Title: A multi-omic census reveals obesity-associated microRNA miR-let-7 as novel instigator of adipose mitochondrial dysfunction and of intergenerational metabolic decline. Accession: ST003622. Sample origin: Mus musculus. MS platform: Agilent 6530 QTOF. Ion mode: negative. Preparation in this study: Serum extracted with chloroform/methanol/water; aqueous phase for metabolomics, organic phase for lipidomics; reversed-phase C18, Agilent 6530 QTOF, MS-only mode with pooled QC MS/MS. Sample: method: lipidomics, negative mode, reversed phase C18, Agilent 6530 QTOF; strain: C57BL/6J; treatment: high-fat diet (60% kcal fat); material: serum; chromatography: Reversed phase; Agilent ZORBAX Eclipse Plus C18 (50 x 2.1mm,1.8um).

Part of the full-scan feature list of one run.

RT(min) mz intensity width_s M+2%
0.30 1647.981 9.0e3 28 -
0.31 792.859 4.6e3 20 -
0.62 1035.991 2.6e4 28 -
0.64 957.968 9.3e3 28 -
0.64 226.981 6.3e3 26 -
0.65 1033.988 6.8e5 28 -
0.65 956.974 5.5e3 29 -
0.69 955.970 2.7e4 28 -
0.73 520.911 5.5e3 29 -
0.77 232.979 3.9e3 5 -
0.78 851.536 1.0e4 4 18
0.78 293.181 8.9e3 5 -
0.78 321.211 6.6e3 4 -
0.78 587.381 5.6e3 4 -
0.78 365.235 5.3e3 4 -
0.78 631.407 4.4e3 3 -
0.78 895.562 4.4e3 3 20
0.78 225.153 4.2e3 3 -
0.78 169.126 4.0e3 3 -
0.79 156.996 5.5e3 7 -
0.79 827.493 5.4e3 3 43
0.79 239.166 5.3e3 3 -
0.79 271.230 5.1e3 4 -
0.79 157.126 5.0e3 3 -
0.80 807.511 1.8e4 5 19
0.80 325.188 1.3e4 5 -
0.80 584.326 7.4e3 12 -
0.80 783.467 7.3e3 5 48
0.80 561.154 4.7e3 4 -
0.80 215.037 4.6e3 6 -
0.81 572.325 5.0e3 15 15
0.82 241.184 4.5e4 4 -
0.82 323.187 1.1e4 5 -
0.82 625.166 4.3e3 5 -
0.82 277.184 4.0e3 8 -
0.82 763.485 2.3e4 5 13
0.82 739.440 1.0e4 5 40
0.82 233.157 4.9e3 4 -
0.82 293.053 4.0e3 6 -
0.84 1162.181 6.4e3 3 -
0.86 1062.018 1.9e4 6 -
0.87 980.018 1.1e7 5 4
0.87 980.259 1.1e6 5 -
0.87 955.972 1.8e5 5 33
0.87 983.012 1.1e5 5 4
0.87 966.000 7.0e4 5 4
0.87 719.458 2.2e4 6 12
0.87 981.623 1.4e4 5 -
0.87 1079.975 1.3e4 5 12
0.87 1040.036 6.6e3 5 -
0.87 994.030 5.4e3 5 -
0.87 996.012 4.3e3 5 -
0.87 963.005 3.8e3 5 -
0.87 1033.988 3.0e5 7 4
0.87 805.987 8.0e4 5 3
0.87 982.414 1.5e4 3 -
0.87 1010.027 1.4e4 5 -
0.87 695.414 9.2e3 7 45
0.87 978.979 6.5e3 5 -
0.89 576.331 5.1e3 8 -
0.90 675.431 1.9e4 6 11
0.90 195.142 5.9e3 6 -
0.90 253.145 3.9e3 7 -
0.91 171.141 1.0e4 6 -
0.91 651.388 9.7e3 5 46
0.91 265.151 4.7e3 25 -
0.91 174.005 4.6e3 9 -
0.92 552.332 1.6e4 5 -
0.92 143.994 6.6e3 10 -
0.93 387.029 7.8e3 9 -
0.93 607.361 5.9e3 5 45
0.93 243.199 5.2e3 5 -
0.94 463.015 6.2e3 10 -
0.94 225.005 5.0e3 8 -
0.94 325.199 3.9e3 5 -
0.95 171.031 3.4e4 22 -
0.95 194.992 2.1e4 16 -
0.95 339.203 1.2e4 5 11
0.95 201.040 9.9e3 34 -
0.95 269.093 5.0e3 17 -
0.95 157.005 3.8e3 4 -
0.96 179.059 5.0e3 23 -
0.96 216.938 4.5e3 37 -
0.96 742.356 4.2e3 12 -
0.96 631.401 1.7e4 7 -
0.96 89.027 7.8e3 17 -
0.96 554.314 4.6e3 4 -
0.96 529.328 3.8e3 10 -
0.96 505.265 3.8e3 5 -
0.97 540.329 3.8e3 6 -
0.99 127.004 1.1e4 35 -
0.99 319.207 4.1e3 5 -
1.00 181.074 4.8e3 23 -
1.01 626.348 5.6e4 9 -
1.01 684.351 8.7e3 10 -
1.01 237.152 3.9e3 5 -
1.02 587.367 2.1e4 7 -
1.02 297.246 5.5e3 12 -
1.03 660.351 1.9e4 11 -
1.03 558.286 7.6e3 8 -
1.03 736.338 6.1e3 11 -
1.03 586.364 5.3e3 5 -
1.04 476.281 6.8e4 8 5
1.05 578.349 4.6e5 9 7
1.05 1145.676 5.4e3 8 28
1.06 1097.676 1.4e4 8 -
1.06 504.312 5.9e3 9 -
1.06 602.348 1.9e5 9 -
1.06 500.283 8.9e4 7 -
1.06 524.280 6.1e4 7 7
1.06 627.351 2.0e4 9 -
1.06 1121.676 1.0e4 8 25
1.06 582.286 9.0e3 8 -
1.06 343.231 8.9e3 5 -
1.06 425.236 4.0e3 6 -
1.07 543.337 3.1e4 6 8
1.07 606.286 6.4e3 7 -
1.08 319.229 3.5e4 5 -
1.08 401.231 1.6e4 6 -
1.08 293.181 8.0e3 29 -
1.08 542.339 7.8e3 7 -
1.10 197.158 2.0e4 5 -
1.10 628.357 5.7e3 12 -
1.11 279.162 7.5e3 6 -
1.11 157.000 5.9e3 18 -
1.11 446.206 4.9e3 26 -
1.11 269.216 7.0e3 6 -
1.11 351.218 4.6e3 5 -
1.12 1287.015 4.8e3 5 -
1.13 485.289 4.6e3 5 -
1.14 604.363 4.0e4 11 -
1.14 445.202 1.9e4 110 -
1.14 528.290 4.1e3 2 -
1.15 499.311 4.9e4 6 -
1.15 498.314 1.2e4 6 -
1.15 552.282 4.1e3 4 -
1.16 1073.675 4.7e3 9 -
1.17 713.348 4.0e3 8 -
1.17 234.979 3.8e3 23 -
1.17 1099.691 3.7e3 7 -
1.18 554.349 8.7e5 6 6
1.18 636.351 3.4e4 7 10
1.18 1131.680 7.0e3 5 24
1.18 530.307 5.3e3 9 -
1.18 630.367 4.1e3 6 -
1.18 540.332 3.7e3 7 -
1.18 614.368 3.7e3 5 -
1.19 1049.678 4.1e4 5 18
1.19 480.311 1.0e4 7 10
1.19 1545.005 6.0e3 4 37
1.19 608.322 5.4e3 5 -
1.20 718.357 4.9e3 10 -
1.20 712.343 1.1e4 8 -
1.21 455.285 4.8e4 6 6
1.21 502.296 5.2e3 6 -
1.22 454.288 1.3e4 7 -
1.22 1075.692 7.0e3 6 21
1.25 452.281 4.1e4 5 -
1.25 534.284 5.9e3 5 -
1.25 586.343 4.8e3 7 -
1.27 411.259 2.7e4 6 -
1.28 223.173 2.2e4 6 -
1.28 410.263 7.0e3 6 -
1.28 235.173 6.5e3 6 -
1.28 295.231 4.8e3 6 -
1.29 156.995 6.1e3 204 -
1.30 542.317 4.8e3 6 -
1.30 624.319 3.7e3 6 -
1.32 281.177 4.2e3 5 -
1.33 199.173 1.9e4 5 -
1.33 662.367 1.4e4 8 -
1.33 299.262 5.2e3 7 -
1.34 580.364 2.0e5 7 7
1.35 738.353 4.7e3 8 -
1.35 744.370 3.9e3 8 -
1.37 489.280 2.4e4 6 7
1.37 237.189 1.9e4 5 5
1.38 319.200 5.0e3 3 -
1.39 271.231 4.5e3 8 -
1.40 498.292 5.0e3 6 -
1.40 469.299 3.7e3 12 -
1.40 478.296 1.2e4 6 -
1.44 540.368 4.0e3 7 -
1.47 568.362 1.2e4 7 10
1.50 473.285 1.4e4 6 8
1.51 511.364 3.9e3 6 -
1.55 606.379 5.1e3 7 -
1.58 158.979 1.1e4 24 -
1.62 249.189 1.4e4 6 -
1.63 489.280 1.5e4 7 -
1.64 225.189 4.3e4 6 -
1.64 307.192 8.9e3 6 -
1.64 297.246 4.0e3 7 14
1.70 499.174 4.8e3 63 -
1.73 100.936 5.7e3 24 -
1.74 341.272 4.8e3 6 -
1.77 355.230 3.9e3 6 -
1.83 171.031 2.1e4 14 -
1.83 740.368 1.0e4 9 12
1.83 582.381 6.3e5 7 7
